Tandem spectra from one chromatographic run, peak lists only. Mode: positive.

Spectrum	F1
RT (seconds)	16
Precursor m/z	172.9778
         质荷比         相对强度
     84.9599           13
     90.9769           47
    104.9918          100
    105.9981           13
    106.9529           44
    110.0094           12
    129.1048           12
    132.0007           10
    158.0934           11
    162.0136           12
END

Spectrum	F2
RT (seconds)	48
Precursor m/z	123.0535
         质荷比         相对强度
    123.0541          100
END

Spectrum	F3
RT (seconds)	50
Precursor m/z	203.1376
         质荷比         相对强度
     85.0846            7
     86.0964           96
     98.9759           21
    115.9750            7
    126.0590            7
    130.0480            7
    131.0011            7
    131.9727            7
    132.9543            8
    142.9569            8
    144.0625            8
    158.9922           12
    163.0007            7
    173.0626           10
    173.9835           20
    176.0222           11
    177.0164            7
    178.9801            7
    181.0035            9
    191.9937            7
    194.0837            7
    203.1343          100
END

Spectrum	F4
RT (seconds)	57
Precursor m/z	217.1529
         质荷比         相对强度
     87.0989           13
    111.9831           17
    118.0813           10
    130.0707            9
    132.9564           43
    142.9521           23
    149.0042            9
    150.9697           41
    155.9723           59
    171.1478           12
    172.0976           10
    173.8396            8
    173.9815           95
    174.9779           14
    175.0231            9
    186.1129            9
    192.9750           17
    193.0385           10
    195.0191           23
    200.1193           14
    215.1385           16
    217.1568          100
END

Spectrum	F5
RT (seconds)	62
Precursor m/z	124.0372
         质荷比         相对强度
     80.0485            7
     82.9980            5
     84.9585           17
     95.0858            7
    112.9667            6
    120.9540            5
    124.0389          100
END

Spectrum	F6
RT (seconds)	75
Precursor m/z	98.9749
         质荷比         相对强度
     98.9749          100
END

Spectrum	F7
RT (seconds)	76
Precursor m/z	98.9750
         质荷比         相对强度
     86.9995           10
     98.9761          100
END

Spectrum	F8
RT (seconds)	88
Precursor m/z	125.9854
         质荷比         相对强度
     84.0438            7
     84.9588          100
     96.0497            9
    109.0279            9
    125.9857           18
END

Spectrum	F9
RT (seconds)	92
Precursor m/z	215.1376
         质荷比         相对强度
     84.0435           12
     89.0721           15
    111.9848           24
    115.9659           13
    116.0699           96
    123.0450           12
    132.9546           82
    149.9608           13
    150.9671           51
    155.9753           42
    173.9814           45
    174.9681           26
    190.9686           15
    190.9877           13
    191.9752           37
    193.1311           15
    193.9699           16
    198.0808           23
    198.1078           41
    209.9693           34
    211.1495           13
    215.1340          100
END

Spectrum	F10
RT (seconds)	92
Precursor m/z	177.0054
         质荷比         相对强度
     86.0944           32
     91.0520           24
     98.9764          100
    119.0407           23
    120.0523           21
    120.1026           27
    132.9989           23
    134.9971           52
    136.9333           23
    142.9872           32
    143.0746           41
    146.0238           38
    149.0080           31
    158.9971           22
    159.0812           23
    159.9412           52
    161.1608           15
    162.0638           30
    162.9625           31
    166.0781           50
END

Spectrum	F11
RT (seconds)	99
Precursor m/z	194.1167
         质荷比         相对强度
     84.0437            6
     86.0985           10
     89.0608            6
    104.9639            6
    109.9863            9
    110.0900            6
    132.9571           11
    135.0412           34
    147.1118            9
    148.0410            6
    148.9729           12
    148.9979            8
    153.9793           10
    166.0368            5
    166.0724            7
    169.9555            6
    171.9875           21
    172.1216           21
    175.1175            7
    177.0381            5
    190.9957            5
    194.1142          100
END

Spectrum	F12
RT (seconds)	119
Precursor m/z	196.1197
         质荷比         相对强度
     84.0638            7
     84.0819           20
     86.0929           19
     90.9433            7
    120.0789           46
    123.0398            9
    129.1012           15
    130.0806           12
    132.9560           17
    142.9503           20
    147.1140           17
    150.0999           12
    150.9675           29
    154.9864           13
    155.9723           74
    166.1235            9
    171.1263            9
    173.0276            9
    173.9851          100
    185.0573           10
    188.1050            9
    196.1184           64
END

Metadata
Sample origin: Mus musculus
Acquired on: maXis
Preparation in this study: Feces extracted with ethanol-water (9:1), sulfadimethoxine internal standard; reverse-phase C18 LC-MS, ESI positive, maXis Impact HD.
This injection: treatment: high-fat diet; extract: ethanol-water (9:1); health: obese only; antibiotics: none; genotype: wild type; material: feces; strain: C57Bl/6; time: 6 months; method: reverse phase C18, ESI positive, maXis Impact HD
Project: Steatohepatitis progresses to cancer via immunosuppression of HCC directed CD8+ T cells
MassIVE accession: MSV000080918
